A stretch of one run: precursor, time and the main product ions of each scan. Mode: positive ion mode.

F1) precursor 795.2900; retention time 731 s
major: 345.2668; 503.2641; 555.6959; 685.1421; 759.1440; 777.1489
minor: 477.2888; 482.1109; 696.9541; 709.4304; 731.3575; 733.3643; 742.2762; 747.2184; 748.9482; 759.9506; 763.3732

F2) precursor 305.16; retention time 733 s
major: 154.9909; 173.0441; 217.0159; 241.0118; 245.2158; 259.1898; 261.1983; 287.0673
minor: 100.9205; 128.9055; 139.0040; 157.1152; 162.1687; 171.1142; 198.7910; 203.2165; 204.9703; 207.1198; 213.2030; 220.9652; 223.2333; 232.1710; 243.1144; 246.9818; 248.2471; 249.0167; 251.1980; 260.1700; 262.0409; 263.1119; 269.2803; 276.2953; 277.2075; 283.2109; 286.1557; 288.3094

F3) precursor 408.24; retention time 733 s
major: 208.1051; 268.2900; 309.3192; 344.2371; 345.1252; 346.2802; 362.0253; 363.2766; 372.0070; 378.2964; 390.0926; 390.9479
minor: 131.0199; 145.1157; 171.1563; 172.7897; 179.0643; 216.1391; 242.0585; 257.0297; 272.2986; 285.3180; 300.1797; 304.7792; 324.1742; 329.3796; 334.3007; 338.2484; 342.3486; 347.2152; 354.3819; 364.3506; 366.2579; 373.3635; 392.7610; 398.7036

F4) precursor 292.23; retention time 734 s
major: 246.0280; 248.1682; 249.9877; 264.1455; 274.0901; 274.9615
minor: 134.1130; 135.8421; 137.9919; 149.0747; 150.1098; 158.8740; 162.9905; 173.0571; 175.9898; 179.0481; 204.1968; 205.1764; 214.0099; 217.9070; 219.0692; 221.0314; 228.0816; 229.1667; 231.1952; 232.2471; 234.1463; 247.1187; 249.1614; 251.1720; 255.8802; 260.2757; 265.1384; 277.0077

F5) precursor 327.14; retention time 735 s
major: 281.3012; 283.0872; 309.2029; 310.1379
minor: 166.0465; 178.1381; 199.1156; 207.2555; 209.8672; 218.2092; 233.1840; 239.1928; 240.2373; 245.1215; 246.0369; 251.0107; 257.0060; 263.1886; 265.3308; 267.0405; 268.2463; 269.2120; 271.2810; 282.1861; 284.0376; 285.1843; 290.8055; 295.2364; 299.2739; 308.3494; 311.3049

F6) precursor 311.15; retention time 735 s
major: 134.0316; 135.0299; 237.1967; 265.1179; 267.1651; 275.1319; 283.0891; 293.0748
minor: 98.0504; 107.0389; 112.9507; 115.9581; 125.1115; 147.1281; 178.2054; 182.0004; 185.1274; 191.1968; 199.1491; 204.9561; 215.1266; 222.9125; 227.0925; 239.0708; 247.1752; 261.1496; 266.0261; 268.9618; 275.9158; 281.0448; 284.1183; 287.8358; 292.3599; 294.2122; 309.2720

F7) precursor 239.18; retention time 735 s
major: 126.0142; 207.2059; 211.2010; 221.0545; 222.1340
minor: 98.0150; 100.8960; 132.9759; 147.0286; 149.0852; 150.0915; 152.1208; 155.0322; 161.0456; 163.9466; 164.8877; 167.9621; 168.8638; 177.0237; 179.2210; 180.1290; 181.1552; 182.9461; 193.1323; 194.8194; 197.1539; 197.9713; 202.9873; 208.1453; 218.2184

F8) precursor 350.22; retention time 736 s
major: 243.1582; 269.2981; 290.1460; 305.2818; 332.1846; 333.1416
minor: 147.1516; 168.8677; 197.9969; 198.8182; 212.1726; 215.7780; 235.0272; 236.2209; 241.0295; 243.8329; 244.9940; 246.7893; 251.0374; 255.1625; 260.0724; 266.1595; 278.2447; 279.1836; 287.2592; 289.2092; 291.2949; 297.3416; 306.1237; 307.3160; 308.2907; 313.9144; 315.1726; 318.0995; 323.2966; 328.3480

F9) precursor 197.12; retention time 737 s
major: 111.0241; 154.9744; 178.9890
minor: 83.0633; 107.0543; 108.9941; 118.8877; 124.9980; 127.0542; 134.9820; 137.1013; 138.0946; 139.0201; 150.9709; 153.1499; 161.1240; 169.1353; 171.0040

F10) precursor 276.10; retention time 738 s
major: 215.9969; 217.2591; 230.1128; 234.0752; 258.0777; 258.7646; 266.9429
minor: 99.9786; 128.8615; 140.0316; 142.1400; 144.9017; 148.0096; 150.0142; 167.2075; 171.1078; 177.0372; 178.1171; 186.0367; 187.0694; 188.2112; 189.1938; 203.9068; 212.1191; 215.0925; 220.1962; 224.1162; 227.9744; 231.1116; 232.2478; 233.0935; 240.0978; 246.9948; 248.0312; 257.2104; 267.7740

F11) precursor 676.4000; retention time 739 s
major: 393.1632; 471.1163; 530.3489; 600.4788; 630.2815; 631.1526; 632.2813; 633.2363; 640.3815; 641.1534; 658.0426; 659.1917
minor: 385.3897; 402.3675; 437.3707; 490.2150; 495.3661; 511.0000; 549.5334; 612.2022; 614.2762; 658.6667

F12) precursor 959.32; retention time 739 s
major: 502.0082; 634.4558; 708.2137; 715.5602; 736.1270; 878.4091; 882.4488; 910.1045; 915.4091; 922.6680; 941.0055
minor: 940.0000

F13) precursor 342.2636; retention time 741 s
major: 282.2453; 297.0802; 297.9138; 306.8305; 310.1441; 324.0251; 325.1319
minor: 139.8702; 171.0047; 174.1890; 184.9637; 195.1589; 197.0335; 216.1662; 222.1124; 228.0908; 234.9777; 237.1123; 239.1139; 254.0669; 255.0548; 256.9080; 258.0194; 266.2919; 268.9967; 269.7856; 274.0912; 278.9982; 280.0396; 280.9855; 283.0608; 286.1524; 296.2317; 299.1254; 311.1219; 314.3167

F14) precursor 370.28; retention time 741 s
major: 323.9872; 325.1489; 326.1990; 334.0384; 352.1363; 353.0356
minor: 126.8956; 190.1759; 194.1072; 211.1104; 217.2545; 219.1614; 229.0859; 231.1680; 239.0575; 247.0559; 253.2569; 255.8721; 259.1591; 283.1720; 298.3642; 299.2827; 306.2166; 307.2150; 308.1833; 310.2280; 312.2115; 322.9465; 327.2538; 333.2368; 335.0827; 341.3529; 342.1013; 346.6801; 348.2347; 354.2863

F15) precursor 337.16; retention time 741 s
major: 275.0424; 291.0405; 319.0593
minor: 124.0815; 149.8462; 159.0743; 177.0758; 206.1289; 209.2049; 221.0773; 231.1992; 233.0453; 245.1160; 251.1333; 259.1246; 267.0840; 273.1658; 278.9793; 289.1255; 292.1840; 293.3661; 301.1534; 303.0392; 305.1040; 307.2182; 309.1120; 318.3804; 319.8478; 322.1207; 328.1603

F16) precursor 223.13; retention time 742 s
major: 161.0035; 162.8568; 164.8060; 177.0294; 181.1632; 187.2127; 205.0479
minor: 94.9436; 119.0798; 125.0297; 137.0777; 139.0617; 145.1655; 147.1473; 149.0124; 151.0336; 152.0863; 159.1797; 167.0445; 180.1401; 192.2231; 195.1808; 206.1215; 208.2358

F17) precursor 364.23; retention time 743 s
major: 156.1397; 218.1699; 260.0960; 346.1061; 346.9837
minor: 188.0502; 192.8899; 196.8959; 219.8799; 242.1022; 278.0669; 285.1399; 286.2333; 301.0815; 302.2240; 304.1661; 305.3101; 310.3397; 319.0933; 322.2413; 329.1523; 344.2662; 345.3571

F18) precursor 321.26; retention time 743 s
major: 180.1766; 181.0865; 239.1654; 275.2606; 289.1050; 303.0411; 311.6655
minor: 130.8699; 138.1707; 159.2086; 185.2306; 210.8612; 218.2115; 221.1167; 227.8102; 236.2128; 241.2435; 244.8284; 246.9944; 248.2279; 255.1862; 257.0829; 257.9971; 259.0353; 263.0330; 264.0043; 273.0375; 276.0804; 277.2018; 277.8196; 285.1446; 292.2162; 292.9603; 297.7189; 304.2447; 305.9509

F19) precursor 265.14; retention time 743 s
major: 219.0459; 223.0656; 229.0637; 246.9789
minor: 95.9919; 106.9841; 124.1101; 137.1130; 150.8299; 165.2091; 178.2157; 179.1216; 185.1103; 187.1062; 189.2230; 193.1591; 201.0757; 203.1421; 205.1631; 206.0987; 207.1285; 220.1174; 220.7894; 221.9958; 227.2891; 237.2172; 244.0564; 247.8329; 250.0949

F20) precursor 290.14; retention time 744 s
major: 169.1180; 201.0647; 234.2058; 244.1373; 272.0138; 273.0709
minor: 104.9501; 107.1426; 109.1381; 132.1704; 140.1653; 143.1147; 147.0486; 150.9958; 182.9091; 188.8597; 194.1835; 203.2020; 207.1331; 210.1925; 228.1614; 229.2729; 231.1993; 234.8185; 245.1257; 246.1343; 247.0560; 248.0843; 249.2138; 252.8604; 254.2302; 258.1056; 259.8012; 261.1983; 262.0095; 271.2916

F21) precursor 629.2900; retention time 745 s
major: 492.2772; 539.5503; 585.3580; 593.1414; 594.1528; 611.0238; 612.3010
minor: 251.2748; 253.2472; 342.0439; 372.4113; 382.7367; 431.4110; 435.2648; 482.9466; 523.2459; 551.7842; 553.3888; 555.6112; 563.8763; 567.4489; 569.2818; 596.9199; 601.3770; 606.5297; 607.7264; 620.5530

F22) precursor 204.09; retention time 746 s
major: 126.0299; 144.0632; 168.0365; 176.0080; 186.0948
minor: 138.1236; 146.0219; 146.9456; 148.1234; 158.0350; 160.0045; 161.1125; 162.0251; 175.1578

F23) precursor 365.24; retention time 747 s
major: 156.1237; 218.0444; 260.1346; 261.0742; 347.0282
minor: 140.0895; 144.9527; 147.1174; 174.1982; 207.0047; 212.2467; 229.0522; 231.1627; 239.0522; 244.2191; 246.8974; 255.2852; 257.2524; 267.2690; 280.3160; 302.1448; 303.0260; 306.3501; 319.3000; 320.1452; 322.1168; 323.0533; 329.1588; 331.2969; 332.6639; 333.2518; 335.0576; 336.8841; 346.0075; 348.2349; 355.7523

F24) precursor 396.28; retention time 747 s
major: 173.0715; 306.2343; 332.8750; 350.3072; 351.2964; 352.2469; 353.0981; 361.1547; 378.0927; 378.8689; 379.3771
minor: 120.9987; 145.1510; 159.0909; 188.8621; 219.2529; 219.9614; 231.7979; 240.2642; 241.1263; 248.9361; 260.2435; 263.9600; 270.1823; 283.9613; 289.2890; 294.1689; 302.2736; 314.8992; 316.2773; 336.2459; 342.6747; 346.3959; 355.7202; 360.2339; 390.9473

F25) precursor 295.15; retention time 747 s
major: 235.0918; 237.0244; 249.2733; 253.2718; 267.1298; 277.1815; 277.9715
minor: 104.9462; 128.1725; 134.9510; 149.8601; 150.9345; 165.0291; 181.2088; 194.1326; 196.8605; 207.1264; 208.8882; 213.0287; 224.7676; 226.9849; 229.1334; 231.2087; 233.2142; 236.1197; 239.1668; 247.1328; 250.2023; 251.3049; 274.6998; 276.0424; 280.0294

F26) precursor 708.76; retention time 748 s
major: 413.1853; 430.3683; 462.3681; 496.3282; 524.1234; 581.2562; 606.3026; 609.1674; 615.1874; 627.3140; 628.0288; 630.4057; 649.4271; 651.0904; 652.3143; 655.2413; 663.8533; 664.5098; 672.3737; 673.1127; 676.5729; 678.1330; 681.2103; 689.3875; 689.9835; 690.5089; 691.1774; 692.9150
minor: 465.2060; 541.3611; 576.6944; 591.4464; 621.8604; 625.0402; 628.6307; 692.2405

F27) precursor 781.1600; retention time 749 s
major: 704.4976; 719.0204; 737.1279; 746.2394; 762.3211; 763.1072; 772.3692
minor: 367.3599; 369.9706; 385.3603; 464.2321; 465.3781; 485.3616; 549.2518; 553.2858; 627.2584; 635.1384; 667.1173; 695.1954; 708.5349; 711.2787; 714.4660; 721.3908; 726.8821; 735.0834; 749.4455; 750.3433; 764.1229

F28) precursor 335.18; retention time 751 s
major: 289.0519; 299.0461; 317.1023
minor: 145.9538; 161.0530; 166.2042; 166.8890; 178.1653; 208.0352; 211.9704; 221.0896; 225.0307; 239.1980; 248.0587; 250.9264; 256.9887; 259.1400; 261.0733; 263.2412; 270.9085; 273.1723; 275.2151; 276.0715; 279.1547; 287.0054; 290.2227; 291.2205; 293.0272; 301.1200; 302.9049; 305.2802; 307.3624; 307.9466; 311.7748; 316.3316; 317.9042

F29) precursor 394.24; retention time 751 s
major: 347.9525; 349.0669; 358.1413; 359.0385; 376.1101; 377.1304
minor: 154.9522; 177.7913; 202.9666; 208.8828; 219.8887; 236.1724; 240.0875; 251.2195; 266.0344; 266.8520; 278.2228; 287.3427; 292.8698; 294.3043; 303.2018; 304.9157; 308.3806; 313.1330; 327.2389; 329.9923; 331.1426; 332.1224; 335.9702; 341.2966; 350.2438; 364.0547; 367.1942; 380.3785; 385.0820; 386.1473

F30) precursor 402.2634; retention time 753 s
major: 204.1732; 207.0822; 242.1792; 244.1557; 356.3141; 357.2191; 358.2182; 366.0671; 366.9900; 384.1989; 385.2524
minor: 123.1185; 134.9544; 199.0925; 211.0704; 243.2384; 270.2825; 273.0094; 274.3035; 298.1707; 301.2932; 315.2036; 322.0400; 323.0795; 324.3598; 324.9350; 336.3887; 338.6631; 341.9350; 342.9240; 346.3434; 349.0312; 352.1369; 355.2820; 359.7053; 375.2180

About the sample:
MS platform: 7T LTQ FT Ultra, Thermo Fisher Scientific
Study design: Dissolved organic matter in reef seawater was profiled to test how sponge metabolism changes its composition. Seawater entering (inhalant) and exiting (exhalent) two Caribbean sponge species was compared with off reef seawater.
Run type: pooled QC
Method: reverse phase LC, positive ESI, FT-ICR
Project: MetaboLights MTBLS281 - GNPS Sponge exhalent seawater contains a unique chemical profile of dissolved organic matter
